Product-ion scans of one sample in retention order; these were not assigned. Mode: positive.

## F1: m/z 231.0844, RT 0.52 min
strong (>30%): 231.0843
medium (5-30%): 215.0850 180.0434 211.2271 117.0769 129.0535 147.0058 183.0588 86.0954 95.0455 190.0504 215.1310 155.0022 229.0058 165.0534 214.0690
weak (<5%): 99.0625 173.0779 205.0242 219.0132 186.0788 125.9775

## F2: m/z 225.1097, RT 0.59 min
strong (>30%): 225.1096
medium (5-30%): 208.1003 209.0750 167.0424 152.9890 126.0410 115.0376 146.0377 177.0797 201.0915 181.0325 207.1016 122.0622 136.9327 167.0761 162.0914 144.0461 165.0584 223.1175 147.0779 189.1176 207.0549

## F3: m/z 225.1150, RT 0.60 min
strong (>30%): 209.1009 181.1289 206.0760 167.0705 190.0702 181.0451 163.0770 147.0500 137.0916 197.0340 108.0381 138.0276 206.0478 103.0343 183.0606 191.1258 165.0481 107.0779 136.9288 146.9957 201.0616 119.0865

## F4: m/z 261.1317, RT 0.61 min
strong (>30%): 261.1326
medium (5-30%): 131.0726 243.1315
weak (<5%): 191.0464 124.9928 161.9619 145.0486 206.0560 244.1419 221.0614 129.0653 243.1033 248.0490 85.0263 129.1033 160.0798 197.1284 116.0394 228.0082 239.9797 149.0624 152.0185

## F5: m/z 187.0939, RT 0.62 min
strong (>30%): 187.0915
medium (5-30%): 141.0905 140.0715 151.0770 132.0256 81.0683 176.9760 134.0107 163.9983 148.0393 100.0660 131.0709 151.1104 164.9385 142.1185 169.0344 98.9848 125.0558 125.0971 135.0483 161.9734 137.0164

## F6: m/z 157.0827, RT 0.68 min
strong (>30%): 157.0853
medium (5-30%): 139.0735 139.0063 111.0868 97.0663 141.0905 139.1584 138.0922 142.9992 97.0370 128.0397 132.9834 141.0547 120.0406 142.9678 86.9750 116.0319 111.0433 125.0215 99.0434 139.0430 112.9804

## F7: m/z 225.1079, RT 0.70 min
strong (>30%): 225.1090
medium (5-30%): 165.0948 181.0869 208.1373 149.0583 184.9673 207.0594 149.0777 166.0854 137.0586 191.0272 160.0819 160.9904 167.0697 124.0275 162.0176 181.0544 107.0842 127.0401 170.0567 184.1519 209.0791

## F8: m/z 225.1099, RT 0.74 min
strong (>30%): 225.1086
medium (5-30%): 206.0787 207.0665 165.0546 178.0788
weak (<5%): 189.0079 118.0445 159.9946 190.0933 97.0707 111.0437 135.0824 94.0615 195.0276 206.1321 115.0380 147.0835 178.0413 108.0419 112.0830 119.0994 123.0379

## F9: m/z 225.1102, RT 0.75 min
strong (>30%): 225.1111
medium (5-30%): 152.0790 185.0500 206.0768 122.0933 149.0342 170.0844 186.0891 152.0526 167.0256 167.0841 189.0584 187.0676 219.0123 180.0384 210.0484
weak (<5%): 120.0846 145.0450 197.0317 96.0551 123.0483 147.0450

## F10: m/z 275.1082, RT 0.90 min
strong (>30%): 275.1100
medium (5-30%): 180.0917 125.1007 139.0003 217.0778 203.0963 192.0664 155.1024 185.1355 81.0706 144.1125 178.0429 179.0819 231.0847 86.0660 109.0617 140.0329 162.0543 200.0346 256.1536 237.1763 175.1149

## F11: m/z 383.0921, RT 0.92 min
strong (>30%): 225.1079 383.0949 183.0988
medium (5-30%): 181.0842 223.0936 195.0646 114.0834 365.0829 162.0618 221.1444 289.1048 312.1307 163.0572 222.0593 221.0780 253.0299 182.0954 190.0725 215.0815 237.0518 381.1523 202.0870

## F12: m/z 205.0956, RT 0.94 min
strong (>30%): 188.0708
medium (5-30%): 146.0572 205.0934 118.0663 145.0812 159.0917 144.0800 169.0922
weak (<5%): 115.0570 172.0108 177.0617 185.0504 193.9577 170.0590 189.0567 194.0714 190.0238 115.9550 144.0636 160.0540 143.0745 147.0443

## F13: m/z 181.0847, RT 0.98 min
strong (>30%): 181.0839
medium (5-30%): 99.0423
weak (<5%): 129.0205 160.0772 163.0771 121.0651 123.0751 154.0574 155.0673 137.0936 148.0419 137.0182 171.0856 125.0564 136.1146 159.0315 165.0613 93.0797

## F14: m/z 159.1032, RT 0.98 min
strong (>30%): 141.0910 97.0638
medium (5-30%): 159.1040 98.0654 116.9881 123.0766
weak (<5%): 81.0692 135.9691 113.0991 95.0799 141.0586 83.0479 85.0658 130.0584 138.0472 140.0363 135.9460 143.0967 142.0989 128.9534

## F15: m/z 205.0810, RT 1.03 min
strong (>30%): 205.0833 188.0730
medium (5-30%): 147.0422
weak (<5%): 146.0638 187.1083 141.0890 189.0758 139.0494 128.9466 169.0851 97.0651 118.0673 189.0967 133.0489 192.0565 159.0925 130.0553 177.0492 131.0402 152.1048 110.0716 145.0551

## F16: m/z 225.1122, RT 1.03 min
strong (>30%): 225.1106
medium (5-30%): 155.0492 139.0507 195.0473 184.9755 207.1080 195.0129 201.0679
weak (<5%): 203.0592 213.0509 110.9764 113.0681 121.0960 148.0407 156.0942 209.1567 208.0639 207.1444 90.9754 154.9416 173.0600 119.0848

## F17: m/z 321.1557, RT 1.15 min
strong (>30%): 321.1533
medium (5-30%): 303.1424 221.1186 319.1335 241.0706 208.0302 133.0853 222.0694 293.1106 264.0654 178.0932 183.0854 217.0607 305.0671 117.0871 223.0885
weak (<5%): 153.0501 211.9887 250.1542 222.1003 239.1275 112.9781

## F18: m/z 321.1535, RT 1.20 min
strong (>30%): 321.1542 303.1406
medium (5-30%): 319.1417 246.9719 218.1302 304.1493 200.9126 153.0607 215.0213 245.0930 171.0043 267.0042 193.0037 260.1400 267.0884 273.0686 260.0817 186.0886 237.0728 273.0875 193.0816 305.1701

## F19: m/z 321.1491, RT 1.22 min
strong (>30%): 321.1513 303.1404
medium (5-30%): 319.1356 304.1396 319.1673 215.0723 162.0304 181.1336 220.1054 154.9484 180.0510 218.0953
weak (<5%): 186.0735 127.1073 261.0803 93.0321 146.9955 151.0753 181.0416 138.0591 255.0504 257.0665

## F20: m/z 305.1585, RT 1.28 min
strong (>30%): 305.1564
medium (5-30%): 303.1395 210.0722 97.0279 182.0517 188.0328 276.0887 183.2194 256.1149 211.0874 109.0259 245.0760 137.0603 165.0526 174.9659 276.0685 303.1917
weak (<5%): 223.0060 231.0046 90.0638 173.0442 197.0641

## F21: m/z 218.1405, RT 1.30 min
strong (>30%): 183.1022
medium (5-30%): 184.1031 123.0825 180.0565 137.0994 87.0454 197.0596 141.0930 208.0844 109.0627 155.1105 169.0440 132.9596 163.0772 181.0861 100.0524 115.0797 201.1086 97.0287 151.0526 99.0417 81.0729

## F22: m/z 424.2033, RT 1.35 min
strong (>30%): 223.0952 225.1096
medium (5-30%): 139.0394 224.1007 291.0808 123.0433 292.0935 226.1130
weak (<5%): 225.0764 381.6527 227.0887 164.9222 211.0702 231.0679 388.1739 200.0089 249.1095 267.0987 274.0763 422.1706 161.0623 232.1825

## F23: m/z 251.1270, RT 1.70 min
strong (>30%): 251.1243
medium (5-30%): 197.0916 148.0837 235.0975 119.0511 214.0253 176.9323 203.0217 158.0515 172.1102 140.0469 158.0856
weak (<5%): 151.0354 164.0697 191.0716

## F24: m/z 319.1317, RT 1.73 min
strong (>30%): 261.1339 303.1431 200.1013 170.0634 281.1030 263.0952 300.1908 227.1088 227.0751 183.0700 193.0498 151.0341 197.0616
medium (5-30%): 149.0571 151.0729 183.0952 191.0298 255.1094 299.1100 310.1669 162.0618 219.0679

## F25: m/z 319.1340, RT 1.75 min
strong (>30%): 319.1346
medium (5-30%): 303.1459 262.1351 281.1063 171.0651 299.1096 167.0666 255.1372 200.1014 197.0799 264.0457 264.0972 284.0857 161.0593 206.0528 317.1190
weak (<5%): 181.0509 157.9200 177.0537 317.1431 294.0457 195.0235

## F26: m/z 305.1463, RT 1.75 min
strong (>30%): 137.0596
medium (5-30%): 138.0648
weak (<5%): 122.0358 139.0679 152.0787 285.1122 272.1030 179.0680 147.0528 253.0881 221.0585 277.0728 181.0475 160.0644 221.0957 85.0209

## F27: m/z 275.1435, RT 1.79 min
strong (>30%): 275.1448
medium (5-30%): 181.0678 153.0889 196.0707 99.0451 116.0325 221.1352 188.1106 205.1305 199.0834 93.0654 135.0429 175.8901 183.0956 221.0753 147.0729 162.0405 194.0155 163.1040 191.1022 214.0978 219.0077

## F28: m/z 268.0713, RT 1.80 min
strong (>30%): 205.0891 249.0887 140.0518 208.0529 259.0662 151.1251 225.0323 235.1101 182.9961 209.1173 251.1760 121.0539 171.1187 221.1542 227.0585 253.8274 196.0571 252.2446 141.0183 151.0196 235.0748 111.0818

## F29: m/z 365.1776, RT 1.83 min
strong (>30%): 365.1797 347.1677 167.0700
medium (5-30%): 363.1629 181.0512 198.0657 169.0824 151.0795 303.0839 349.0037 168.0718 170.9979 184.1013 124.0429 195.0400 264.1047 230.0609 249.1052 309.0968 184.0567 301.1096 340.0949

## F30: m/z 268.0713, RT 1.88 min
strong (>30%): 125.0596 165.0527 209.1116 167.0474 113.0723 223.0541 237.0712 251.1092 184.0670 211.0622 224.1883 89.0605 204.9856 223.1662 242.9932 243.0544 249.0815 220.0161 131.0044 163.0775 225.1748 139.0373

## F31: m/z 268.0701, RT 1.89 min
strong (>30%): 209.1188 268.0737 258.0766 89.0608 183.0872 153.0249 259.2057 169.0482 137.0582 151.0727 95.0849 251.1618 146.9718 223.1173 260.1487 187.0770 191.1085 249.1539 259.0657 133.0834 251.1240 101.0566

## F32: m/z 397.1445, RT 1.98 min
strong (>30%): 397.1460
medium (5-30%): 167.0643 184.0707 209.0803 259.0908 345.1246 268.0677 333.1443 86.0975 225.0738 395.1247 327.0658 191.0680 369.1750 205.0959 127.0778 145.0742 193.0845 312.0176 112.0876 215.0327 379.1697

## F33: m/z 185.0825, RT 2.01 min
strong (>30%): 185.0810 153.0560 154.0625
medium (5-30%): 125.0586 110.0367
weak (<5%): 170.0585 155.0666 139.0404 127.0459 155.0307 127.0678 181.0526 139.1313 121.1002 169.0527 149.0841 156.0829 110.0712 123.0359 169.1201 169.8104 175.0282

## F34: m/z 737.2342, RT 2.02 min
strong (>30%): 498.1512 498.6517 499.1452 185.0798
medium (5-30%): 501.1562 517.1143 237.0264 268.0670 257.1203 197.0867 258.0065 351.0938 399.1069 261.1674 276.0595 315.0808 255.0766 193.0509 231.1330 257.1617 519.2649 194.0535

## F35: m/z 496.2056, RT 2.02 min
strong (>30%): 185.0818
medium (5-30%): 227.0957 251.1222 133.0498 209.0817 281.1056 317.1271 153.0589 183.0797 186.0784 347.1374 299.1034 154.0621 167.0717 284.1168 182.0574 197.0830 351.0620 252.1263 127.0401 453.1371 415.1954

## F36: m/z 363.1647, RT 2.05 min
strong (>30%): 363.1602
medium (5-30%): 305.1602 181.0491 291.0874 216.0754 285.1011 347.1736 176.0455
weak (<5%): 267.0667 230.1418 215.1339 293.1300 173.0470 211.1315 210.0761 332.1177 257.0858 193.0655 139.0386 161.0669 168.0372 312.0388

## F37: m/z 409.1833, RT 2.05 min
strong (>30%): 409.1843 365.1509
medium (5-30%): 278.1610 392.2167 233.0631 207.1009 391.1804 223.0942 277.0974 407.2302 189.0351 230.0521 173.0857 209.0884 228.0506 251.1169
weak (<5%): 167.1180 293.0198 330.0903 251.0757 392.1448 150.0931

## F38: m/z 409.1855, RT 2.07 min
strong (>30%): 409.1865
medium (5-30%): 391.1929 365.1459 321.1141 278.1653 225.0498 291.0962 207.0541 125.0584 254.0965 407.1542 156.0123 237.1089 86.0629 366.1625 407.1786 233.0704 209.0809 127.0325 221.0808 247.0438 360.0857

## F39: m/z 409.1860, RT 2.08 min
strong (>30%): 409.1838
medium (5-30%): 391.1914 365.1487 209.0786 407.1866 223.0957
weak (<5%): 407.2219 215.0644 257.0712 368.2267 221.0815 145.0176 251.1257 137.0556 391.2373 278.1556 231.1390 241.1459 188.0307 199.0637 227.0556 245.0778

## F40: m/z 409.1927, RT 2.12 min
strong (>30%): 409.1955
medium (5-30%): 391.1977 407.1962
weak (<5%): 278.1625 184.0747 205.0824 392.2023 368.2266 265.1073 136.0610 223.0941 365.1498 242.0994 260.1521 209.0748 237.1085 183.0657 313.0646 224.1022 241.1397 81.0660 331.1308

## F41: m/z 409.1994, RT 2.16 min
strong (>30%): 391.1935 407.1915
medium (5-30%): 392.1974 149.0982 288.1034 223.0905 391.0994 227.1018 349.1851 183.0885 278.1617 209.0758 151.0415 197.0822 363.1250 279.1612 189.0552 111.0300 361.0833 125.0573 393.1495 183.0584

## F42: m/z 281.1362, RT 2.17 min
strong (>30%): 281.1355
medium (5-30%): 239.0576 265.1428 167.0690 205.0587
weak (<5%): 154.1222 263.1314 95.0484 220.0240 201.0187 149.0974 253.1389 170.1134 109.0667 126.0751 194.0414 266.0736 192.0395 203.0776 279.1659 204.1042 236.1727

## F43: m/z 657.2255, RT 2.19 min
strong (>30%): 271.0333 156.0108
medium (5-30%): 272.0378 207.1283 273.0258
weak (<5%): 454.4930 193.1221 325.1664 409.4691 635.7988 273.0473 610.8519 294.1724 309.2072 337.1276 367.1581 215.0926 361.1698 387.1880 264.1541 431.7587 356.1435

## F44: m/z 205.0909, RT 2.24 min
strong (>30%): 205.0901
medium (5-30%): 183.0780 161.0676 163.0312
weak (<5%): 126.0442 95.0866 149.0939 184.0862 145.0657 148.0552 147.0079 187.1031 119.0066 163.1090 159.1194 135.0824 123.1141 138.0440 185.0639 198.9764 188.0715 89.0067

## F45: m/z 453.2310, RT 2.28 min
strong (>30%): 453.2296
medium (5-30%): 435.2229 409.1755 451.2100 181.0482
weak (<5%): 436.2293 225.0894 321.1517 168.0667 283.1562 267.1605 276.1058 240.0831 259.0781 198.0802 274.0800 281.1275 221.0522 298.0827 168.0323 267.1237 165.0483

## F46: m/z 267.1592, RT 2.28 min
strong (>30%): 267.1572
medium (5-30%): 172.0532 249.1142 149.0969 138.0617 125.0639 193.0821 189.1337 190.0609 137.0614 145.0975 221.1485 175.0878 235.1097 110.0221 137.1008 154.0557 230.1202
weak (<5%): 151.0380 257.0683 250.1424 201.0522

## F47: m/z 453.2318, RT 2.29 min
strong (>30%): 453.2315 435.2229
medium (5-30%): 451.2155 436.2296 409.1765
weak (<5%): 267.1588 207.1030 225.1125 87.0459 95.0506 291.0847 357.1098 167.0798 179.0626 295.1148 345.1082 353.1968 228.0783 272.1113 132.9962 248.0767 251.0797

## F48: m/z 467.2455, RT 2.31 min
strong (>30%): 467.2462
weak (<5%): 339.1130 449.1774 267.1577 322.1076 237.1098 281.1400 451.1699 179.0282 465.2368 283.1502 253.1441 378.1560 266.1407 249.1124 201.0780 349.1328 450.1807 167.0668 225.1087 235.1304 313.1233

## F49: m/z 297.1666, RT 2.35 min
strong (>30%): 297.1676
medium (5-30%): 295.1377 279.1580 149.0619 181.0500 191.0831 173.0982 157.0893 272.0798 129.0734 245.1212 131.0569 250.1568
weak (<5%): 203.0076 239.1718 227.1702 253.0794 81.0688 203.0677 98.0323 282.0745 247.1159

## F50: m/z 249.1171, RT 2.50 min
strong (>30%): 249.1155
medium (5-30%): 227.1041 233.0681 204.0778 131.0854 161.0674
weak (<5%): 163.0263 159.0789 231.0977 205.0900 117.0666 174.0739 207.0579 115.0568 189.0545 197.0900 219.1038 234.0957 116.0637 149.0989 183.0805 177.0440

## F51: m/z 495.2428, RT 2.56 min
strong (>30%): 495.2399
medium (5-30%): 493.2640 267.1577 437.2372
weak (<5%): 277.1218 320.0999 265.1389 137.0598 297.1416 438.2375 295.1600 295.1271 300.1247 314.1472 435.2003 211.1008 298.1535 316.1658 207.1044 211.0770 281.1373 249.1064

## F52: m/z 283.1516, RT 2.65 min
strong (>30%): 283.1517 123.0420 267.1696
medium (5-30%): 225.1096 167.0682 207.1030 281.1436 265.1602 264.1447 121.0366 99.0428 156.0097 183.0999 266.1437 165.0907 83.0510 80.0281 141.0519 212.0722 263.1418 265.1331 124.0468

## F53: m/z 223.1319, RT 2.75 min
strong (>30%): 223.1314
medium (5-30%): 205.0872 207.1450 205.1323 192.0845 199.0209 207.0962
weak (<5%): 151.1138 203.0891 149.1297 189.1290 162.0625 143.0840 132.0758 187.0771 85.0309 147.1167 173.0373 193.8341 180.1400 107.0871 145.0924

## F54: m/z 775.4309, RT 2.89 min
strong (>30%): 775.4301
weak (<5%): 772.4807 771.4756 365.1942 773.4131 527.2356 772.4170 181.0505 393.1871 754.4523 386.1446

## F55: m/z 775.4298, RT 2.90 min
strong (>30%): 775.4292
weak (<5%): 771.4711 401.1183 367.2070 587.2480 181.0496 449.1518 365.1961 496.6974 603.2115 772.4694 773.3917 167.0729 263.1030 349.1627 614.2514 451.0861 591.2849 227.0611 351.2166 771.3908 179.0527

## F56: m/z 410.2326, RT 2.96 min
strong (>30%): 89.0608 133.0866 349.1752 393.2140 405.2126 408.2067 87.0417 210.1160
medium (5-30%): 402.1950 144.0772 225.1470 203.1054 226.1107 145.0876 189.0454 395.1203 221.1366 251.1307 391.2064 209.1155 396.1672 359.2704

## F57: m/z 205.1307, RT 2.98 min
strong (>30%): 205.1302
medium (5-30%): 99.0817 178.1216 174.0443 181.0818 173.0620 184.0762 180.0678 159.1205 146.1074 153.0429 196.1316 187.1020 178.0858 186.1542 162.1050 193.0802 99.0451 143.0832 119.0622 193.1741 202.0838

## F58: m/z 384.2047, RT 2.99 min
strong (>30%): 384.2049
medium (5-30%): 381.6971 89.0617
weak (<5%): 373.7247 133.0856 382.1890 166.0880 382.2238 188.1059 126.1037 272.1302 373.2060 167.0760 285.0276 181.0346 197.0097 221.1350 223.8156 144.0793 195.0185 216.0849 359.6694

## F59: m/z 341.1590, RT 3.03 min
strong (>30%): 170.0571 169.0508 181.0509
medium (5-30%): 341.1571 339.1783 155.0344 199.0562 305.1461 141.0588 339.2081 171.0621 153.0569 291.1260 127.0400 125.0958 140.0474 263.1263 267.1569 109.0303 191.0716
weak (<5%): 267.1212 292.1242

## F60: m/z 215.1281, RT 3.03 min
strong (>30%): 215.1295
medium (5-30%): 155.1182 86.0561 97.0299 190.0639 175.0284 178.0221 81.0718 87.0459 202.0717 154.1249 173.1323 198.1525 147.0348 168.0736 173.0662 202.0467 107.0873 108.0878 198.1241 136.0825 156.0936

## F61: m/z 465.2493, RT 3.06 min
strong (>30%): 465.2487
medium (5-30%): 462.2377 462.7432 454.2600
weak (<5%): 463.2513 133.0888 449.2324 203.1092 233.0722 405.2059 172.0935 277.1270 89.0587 313.1703 330.1654 463.7471 383.1871 137.0648 181.0563 307.1024 440.2325 181.0348

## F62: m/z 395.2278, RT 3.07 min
strong (>30%): 89.0602 166.0902 188.1039 144.0772 133.0849 177.1113
medium (5-30%): 393.1833 232.1299 155.1034 210.1161 262.1533 221.1389 393.2233 377.2260 243.1249 384.2405 265.1655 190.1216 254.1456 263.1560 243.1480 375.2043

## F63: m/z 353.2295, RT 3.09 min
strong (>30%): 353.2312 351.2099
medium (5-30%): 351.1776
weak (<5%): 182.0577 335.2108 267.0910 258.0923 151.0409 201.1190 195.1265 336.2589 333.1916 133.0846 295.1548 260.0736 203.0290 253.0916 213.1249 269.1664 299.1970 315.0475 336.2297
